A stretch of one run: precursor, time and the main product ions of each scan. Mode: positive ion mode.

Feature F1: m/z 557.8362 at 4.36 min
mz <- c(166.087, 177.112, 277.106)
intensity <- c(100, 97, 96)

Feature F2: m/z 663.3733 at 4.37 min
mz <- c(449.240, 481.262, 525.284, 569.317, 581.310, 613.349, 660.367, 660.867, 661.361, 663.368)
intensity <- c(2, 2, 3, 2, 2, 2, 7, 3, 4, 100)

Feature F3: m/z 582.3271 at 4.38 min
mz <- c(133.087, 144.074, 166.091, 177.112, 188.101, 579.319, 579.815, 580.314, 582.323)
intensity <- c(3, 2, 2, 2, 2, 2, 3, 3, 100)

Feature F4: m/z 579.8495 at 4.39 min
mz <- c(133.087, 144.076, 166.088, 177.111, 188.100, 578.306)
intensity <- c(100, 84, 71, 49, 74, 58)

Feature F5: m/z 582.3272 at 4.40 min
mz <- c(144.077, 582.321)
intensity <- c(4, 100)

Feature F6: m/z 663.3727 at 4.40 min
mz <- c(177.113, 660.855, 661.363, 663.368)
intensity <- c(6, 8, 5, 100)

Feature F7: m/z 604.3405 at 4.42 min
mz <- c(144.077, 177.110, 265.163, 601.827, 604.336)
intensity <- c(3, 5, 2, 3, 100)

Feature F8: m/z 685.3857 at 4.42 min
mz <- c(133.087, 682.370, 682.871, 683.375, 685.381)
intensity <- c(4, 9, 10, 6, 100)

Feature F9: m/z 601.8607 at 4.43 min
mz <- c(133.088, 144.074, 166.088, 177.110)
intensity <- c(45, 100, 100, 90)

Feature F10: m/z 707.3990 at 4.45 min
mz <- c(177.115, 305.161, 525.277, 613.354, 704.382, 704.886, 705.388, 707.394)
intensity <- c(4, 4, 3, 5, 7, 5, 5, 100)

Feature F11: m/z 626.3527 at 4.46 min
mz <- c(144.077, 177.114, 623.333, 623.848, 624.338, 626.349)
intensity <- c(4, 3, 4, 7, 2, 100)

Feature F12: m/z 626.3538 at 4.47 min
mz <- c(133.086, 626.349)
intensity <- c(5, 100)

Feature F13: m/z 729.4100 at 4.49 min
mz <- c(177.110, 726.396, 726.893, 729.410)
intensity <- c(5, 6, 5, 100)

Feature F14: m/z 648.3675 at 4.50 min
mz <- c(133.084, 144.075, 166.090, 645.345, 646.337, 648.361)
intensity <- c(4, 4, 5, 4, 4, 100)

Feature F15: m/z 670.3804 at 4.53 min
mz <- c(133.087, 144.077, 166.090, 177.115, 210.119, 667.869, 670.376)
intensity <- c(4, 4, 3, 4, 4, 5, 100)

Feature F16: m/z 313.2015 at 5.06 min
mz <- c(155.141, 212.200, 213.203, 271.153, 313.197)
intensity <- c(10, 100, 7, 4, 17)

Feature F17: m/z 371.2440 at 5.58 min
mz <- c(329.193, 330.200, 371.241)
intensity <- c(17, 3, 100)

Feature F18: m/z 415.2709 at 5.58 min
mz <- c(299.220, 373.221, 415.266)
intensity <- c(5, 14, 100)

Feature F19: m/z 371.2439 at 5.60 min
mz <- c(329.193, 371.240)
intensity <- c(16, 100)

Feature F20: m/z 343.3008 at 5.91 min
mz <- c(109.102, 183.175, 240.234, 240.741, 241.236)
intensity <- c(2, 10, 100, 3, 21)

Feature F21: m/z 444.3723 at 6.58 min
mz <- c(95.084, 99.044, 105.068, 109.103, 119.086, 121.103, 123.114, 133.100, 137.132, 147.117, 149.133, 161.131, 163.142, 175.148, 177.165, 245.227, 263.238, 307.262, 308.268, 309.273, 323.263, 324.261, 325.273, 326.275, 444.368)
intensity <- c(4, 16, 9, 4, 5, 6, 4, 5, 5, 5, 4, 4, 6, 3, 3, 9, 11, 100, 27, 4, 4, 5, 23, 6, 42)

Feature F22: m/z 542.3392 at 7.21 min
mz <- c(133.089, 221.138, 539.316, 539.822, 540.333, 542.336)
intensity <- c(7, 5, 5, 4, 5, 100)

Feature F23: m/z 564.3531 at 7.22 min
mz <- c(133.086, 177.109, 561.351, 562.345, 564.350)
intensity <- c(3, 4, 4, 5, 100)

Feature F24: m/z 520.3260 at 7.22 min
mz <- c(133.086, 177.109, 517.312, 517.810, 520.322)
intensity <- c(4, 3, 4, 10, 100)

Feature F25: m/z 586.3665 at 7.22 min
mz <- c(133.084, 177.107, 583.857, 584.335, 586.361)
intensity <- c(6, 4, 7, 4, 100)

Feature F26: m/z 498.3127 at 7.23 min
mz <- c(133.089, 166.093, 495.301, 495.798, 496.307, 498.309)
intensity <- c(5, 5, 6, 11, 3, 100)

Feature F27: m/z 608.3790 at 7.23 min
mz <- c(133.083, 605.354, 606.365, 608.374)
intensity <- c(7, 6, 9, 100)

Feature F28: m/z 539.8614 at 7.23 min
mz <- c(166.088, 177.111, 277.098, 385.239)
intensity <- c(64, 100, 54, 70)

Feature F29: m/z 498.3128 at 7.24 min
mz <- c(133.085, 144.078, 251.083, 495.302, 495.809, 496.303, 498.310)
intensity <- c(3, 3, 3, 5, 5, 5, 100)

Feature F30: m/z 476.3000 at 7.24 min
mz <- c(133.088, 177.115, 207.054, 233.071, 387.147, 405.163, 423.175, 451.783, 473.286, 473.791, 476.296)
intensity <- c(3, 3, 3, 4, 4, 4, 3, 3, 4, 7, 100)

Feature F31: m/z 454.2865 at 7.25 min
mz <- c(133.087, 331.164, 349.174, 367.174, 451.774, 452.286, 452.782, 454.284)
intensity <- c(4, 4, 4, 7, 5, 5, 4, 100)

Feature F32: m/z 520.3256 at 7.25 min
mz <- c(133.087, 144.073, 166.091, 177.114, 184.073, 417.140, 517.321, 517.820, 520.324)
intensity <- c(4, 4, 3, 3, 7, 3, 9, 4, 100)

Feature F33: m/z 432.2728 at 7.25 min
mz <- c(133.084, 223.135, 225.154, 243.165, 261.175, 269.178, 279.190, 287.191, 288.190, 305.199, 326.304, 349.136, 367.148, 368.156, 369.143, 385.156, 429.769, 430.259, 432.269)
intensity <- c(10, 17, 18, 24, 13, 29, 7, 80, 18, 25, 21, 42, 37, 8, 7, 18, 9, 10, 100)

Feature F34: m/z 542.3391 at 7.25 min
mz <- c(221.138, 287.149, 539.339, 539.830, 540.338, 542.337)
intensity <- c(4, 4, 6, 6, 5, 100)

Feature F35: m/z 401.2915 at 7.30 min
mz <- c(192.879, 282.278, 283.282, 284.288, 401.288)
intensity <- c(1, 21, 5, 1, 100)

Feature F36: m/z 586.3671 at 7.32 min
mz <- c(131.070, 133.086, 134.088, 144.077, 166.089, 177.111, 188.100, 221.141, 289.161, 583.349, 583.855, 584.359, 584.853, 586.362)
intensity <- c(1, 2, 1, 2, 1, 2, 1, 1, 1, 2, 2, 1, 1, 100)

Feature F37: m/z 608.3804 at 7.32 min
mz <- c(133.085, 144.075, 166.089, 177.111, 178.116, 188.104, 221.138, 331.173, 333.189, 375.198, 542.335, 605.367, 605.873, 606.374, 606.868, 608.377)
intensity <- c(1, 1, 1, 1, 1, 1, 1, 1, 1, 1, 1, 2, 3, 2, 1, 100)

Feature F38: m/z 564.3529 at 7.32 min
mz <- c(133.086, 144.076, 166.089, 177.113, 188.102, 221.138, 375.200, 561.337, 561.841, 562.337, 562.840, 564.350)
intensity <- c(2, 1, 1, 1, 1, 1, 1, 2, 3, 1, 1, 100)

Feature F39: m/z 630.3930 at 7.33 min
mz <- c(102.066, 133.086, 144.078, 166.089, 177.111, 188.103, 331.170, 375.196, 435.224, 463.258, 551.296, 564.346, 564.849, 565.356, 572.322, 572.832, 586.374, 586.854, 627.379, 627.883, 628.391, 630.389)
intensity <- c(1, 2, 2, 2, 1, 2, 2, 1, 1, 1, 1, 2, 3, 2, 1, 1, 1, 1, 2, 4, 2, 100)

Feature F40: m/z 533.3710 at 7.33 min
mz <- c(89.063, 131.069, 133.087, 144.076, 166.088, 177.113, 188.102, 221.136, 243.126, 289.162, 331.171, 333.191, 375.203, 376.205, 419.222, 445.312, 463.252, 498.314, 498.812, 499.303, 523.270, 525.283, 526.301, 530.980, 531.329, 531.846, 533.367)
intensity <- c(2, 2, 11, 9, 6, 10, 2, 4, 2, 2, 3, 2, 4, 2, 2, 2, 2, 5, 5, 2, 2, 3, 2, 2, 2, 2, 100)

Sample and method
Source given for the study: Homo sapiens
MS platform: maXis
Health: no asthma
Material: child mattress dust
Data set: Mattress Dust
